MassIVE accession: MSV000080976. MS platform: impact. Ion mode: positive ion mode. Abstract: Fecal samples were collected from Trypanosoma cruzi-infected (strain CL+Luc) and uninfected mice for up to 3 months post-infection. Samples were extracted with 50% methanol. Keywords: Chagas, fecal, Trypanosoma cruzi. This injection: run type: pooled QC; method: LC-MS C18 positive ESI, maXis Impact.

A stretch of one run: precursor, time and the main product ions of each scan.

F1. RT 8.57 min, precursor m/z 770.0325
767.476=0.456  766.499=0.350  709.431=0.479  651.394=0.369  535.311=0.314  505.338=0.307  477.269=0.377  447.297=0.454  233.177=0.837  186.128=0.459  175.136=0.753  157.127=0.343  157.108=0.278  117.095=1.000

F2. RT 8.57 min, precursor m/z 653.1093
651.423=0.567  650.426=0.682  650.094=0.882  649.754=0.493  649.430=0.645  596.065=0.458  595.735=0.567  595.399=0.582  563.383=0.461  447.290=0.504  177.114=0.467  175.137=0.536  133.092=1.000  117.097=0.814

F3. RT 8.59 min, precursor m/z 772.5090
772.508=1.000  767.483=0.030  709.439=0.031  651.400=0.029  593.350=0.027  535.316=0.029  447.294=0.027  389.254=0.026  361.187=0.031  233.173=0.035  186.126=0.033  175.137=0.064  157.108=0.032  117.095=0.067

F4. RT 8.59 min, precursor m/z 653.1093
650.401=0.657  650.095=0.578  649.751=0.651  637.411=0.565  595.740=0.537  595.398=0.822  389.250=0.625  233.181=0.606  175.137=1.000  157.125=0.524  133.089=0.762  117.095=0.908  115.080=0.705  99.084=0.752

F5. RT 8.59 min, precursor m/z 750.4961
750.496=1.000  748.493=0.054  748.154=0.075  747.818=0.117  747.484=0.091  665.405=0.038  607.372=0.028  549.325=0.028  491.281=0.028  447.296=0.034  389.249=0.027  175.138=0.033  117.095=0.049  103.043=0.027

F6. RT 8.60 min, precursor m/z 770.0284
767.485=0.377  651.397=0.377  505.337=0.317  477.270=0.340  447.291=0.410  361.181=0.292  233.180=0.466  186.129=0.359  175.136=0.657  157.126=0.441  157.108=0.410  117.096=1.000  103.042=0.440  99.086=0.350

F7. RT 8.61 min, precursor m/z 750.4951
750.494=1.000  748.489=0.048  748.154=0.054  747.822=0.095  747.488=0.074  723.452=0.028  665.410=0.026  491.286=0.028  447.295=0.043  433.242=0.042  233.176=0.027  175.138=0.056  157.127=0.030  117.094=0.051

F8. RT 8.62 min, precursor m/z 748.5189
745.509=0.563  745.180=0.860  744.838=0.510  723.447=0.403  665.405=0.406  491.286=0.431  447.295=0.435  433.242=0.472  389.254=0.444  233.177=0.544  175.137=0.653  157.125=0.423  117.096=1.000  115.079=0.403

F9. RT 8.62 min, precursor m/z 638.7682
636.091=0.401  635.741=0.537  635.409=0.446  563.375=0.494  505.333=0.532  447.291=0.610  393.212=0.433  389.255=0.595  175.138=1.000  157.128=0.441  133.092=0.595  117.095=0.869  99.086=0.675  89.064=0.506

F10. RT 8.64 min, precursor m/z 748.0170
745.517=1.000  745.180=0.641  744.845=0.943  665.412=0.466  549.331=0.525  447.297=0.449  433.244=0.435  389.254=0.430  313.203=0.442  233.179=0.544  175.138=0.863  117.098=0.936  103.043=0.470  87.050=0.504

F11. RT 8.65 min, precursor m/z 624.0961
622.027=1.000  621.412=0.362  621.067=0.338  620.740=0.224  563.381=0.327  505.332=0.279  447.296=0.339  389.252=0.321  331.210=0.238  177.117=0.182  175.137=0.299  133.089=0.287  117.094=0.228  87.050=0.190

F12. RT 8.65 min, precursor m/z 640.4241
640.422=1.000  597.350=0.044  563.373=0.051  505.334=0.073  447.293=0.119  433.267=0.045  389.257=0.098  313.201=0.081  233.175=0.059  175.138=0.051  133.089=0.095  117.095=0.100  115.081=0.049  99.087=0.058

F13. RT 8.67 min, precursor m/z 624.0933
622.037=1.000  621.426=0.437  621.072=0.342  620.740=0.263  505.335=0.509  447.293=0.564  419.267=0.280  389.249=0.338  331.212=0.417  313.198=0.327  133.090=0.303  117.096=0.484  115.080=0.245  89.065=0.266

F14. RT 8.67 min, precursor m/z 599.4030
597.058=0.113  596.724=0.317  596.394=1.000  596.058=0.590  563.376=0.169  505.341=0.169  479.245=0.099  447.295=0.204  389.254=0.183  363.164=0.134  331.213=0.117  313.204=0.120  157.127=0.130  117.096=0.187

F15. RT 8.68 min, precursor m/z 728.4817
728.481=1.000  679.431=0.035  621.381=0.035  505.301=0.032  447.299=0.043  389.249=0.051  186.128=0.034  177.116=0.043  175.137=0.078  157.113=0.032  133.091=0.040  117.095=0.096  117.058=0.037  99.086=0.032

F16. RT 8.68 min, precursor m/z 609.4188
606.734=0.450  606.394=0.574  606.060=0.771  505.336=0.543  491.314=0.292  447.293=0.700  389.251=0.797  233.180=0.525  175.136=0.649  133.092=0.788  117.095=1.000  115.079=0.373  99.086=0.305  87.051=0.380

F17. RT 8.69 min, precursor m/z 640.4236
640.419=1.000  638.717=0.080  638.394=0.074  621.421=0.078  597.352=0.083  563.380=0.078  505.338=0.116  447.296=0.152  389.251=0.107  371.246=0.067  175.137=0.122  117.096=0.161  115.082=0.067  89.065=0.067

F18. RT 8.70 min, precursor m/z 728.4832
728.483=1.000  563.368=0.039  563.343=0.036  505.338=0.036  505.298=0.028  447.292=0.025  447.257=0.032  389.252=0.036  389.217=0.033  233.179=0.025  186.126=0.030  175.137=0.059  157.126=0.037  117.096=0.078

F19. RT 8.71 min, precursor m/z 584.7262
582.869=0.533  582.373=1.000  582.059=0.326  581.719=0.457  581.376=0.348  505.335=0.232  447.294=0.191  389.254=0.300  377.181=0.180  331.213=0.137  319.139=0.113  313.200=0.182  175.139=0.222  117.096=0.366

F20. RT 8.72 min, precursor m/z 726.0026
722.805=0.370  679.422=0.268  621.384=0.379  505.306=0.248  447.295=0.390  447.260=0.345  389.252=0.460  313.202=0.288  233.178=0.340  175.138=0.715  157.126=0.386  117.095=1.000  117.059=0.534  115.080=0.342

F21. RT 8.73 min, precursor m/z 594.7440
592.382=0.252  591.712=0.474  591.386=0.456  563.376=0.281  505.338=0.391  447.293=0.358  419.260=0.242  389.249=0.344  331.212=0.230  313.202=0.295  175.136=0.447  157.126=0.236  133.089=0.398  117.096=1.000

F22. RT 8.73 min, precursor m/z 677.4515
677.448=1.000  675.445=0.119  675.114=0.156  674.776=0.499  674.443=0.751  674.105=0.475  641.438=0.249  233.176=0.105  175.138=0.082  133.091=0.115  117.096=0.144  115.079=0.089  99.085=0.128  89.064=0.141

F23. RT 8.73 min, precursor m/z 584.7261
582.872=0.812  582.371=1.000  582.051=0.624  581.716=0.839  581.385=0.835  563.380=0.183  505.337=0.169  447.293=0.335  389.255=0.230  313.200=0.158  299.140=0.446  175.141=0.228  157.128=0.165  117.097=0.367

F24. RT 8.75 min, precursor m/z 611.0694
611.068=1.000  609.370=0.084  609.038=0.094  563.384=0.062  505.339=0.126  447.293=0.197  411.247=0.082  393.211=0.086  389.253=0.141  331.214=0.073  313.202=0.058  175.137=0.119  133.091=0.061  117.096=0.141

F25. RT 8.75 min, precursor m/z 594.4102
591.391=0.423  563.374=0.411  505.336=0.518  447.290=1.000  407.221=0.389  389.252=0.795  349.185=0.429  331.216=0.409  177.116=0.446  175.137=0.873  133.089=0.795  117.096=0.700  99.085=0.391  89.066=0.477

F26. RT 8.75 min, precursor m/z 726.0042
722.493=0.835  679.427=0.404  505.337=0.412  505.302=0.472  447.294=0.628  447.260=0.623  389.253=0.439  233.180=0.513  175.136=1.000  117.095=0.953  117.060=0.421  115.080=0.621  108.090=0.399  99.084=0.459

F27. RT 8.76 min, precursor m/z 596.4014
596.394=1.000  593.714=0.062  563.376=0.058  505.333=0.129  476.297=0.049  448.293=0.059  447.289=0.207  389.250=0.079  371.243=0.067  349.184=0.059  313.197=0.078  175.138=0.126  133.090=0.090  117.097=0.119

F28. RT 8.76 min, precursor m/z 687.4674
684.439=0.563  684.109=0.580  681.432=0.351  630.096=0.454  625.374=0.610  565.353=0.398  447.297=0.608  233.178=0.454  175.136=0.722  157.127=0.475  133.090=1.000  117.096=0.786  115.079=0.587  99.085=0.349

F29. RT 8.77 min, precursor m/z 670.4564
670.457=1.000  668.758=0.080  621.414=0.052  505.338=0.096  447.297=0.058  389.250=0.116  331.218=0.047  233.179=0.057  175.138=0.082  157.126=0.047  133.091=0.102  117.096=0.147  99.086=0.072  89.065=0.065

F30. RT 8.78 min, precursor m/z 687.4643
685.462=0.312  684.431=0.291  629.420=0.434  505.331=0.403  177.116=0.303  175.136=0.444  157.126=0.322  144.083=0.334  133.089=0.625  117.096=1.000  115.079=0.377  99.084=0.405  89.064=0.331  87.052=0.317
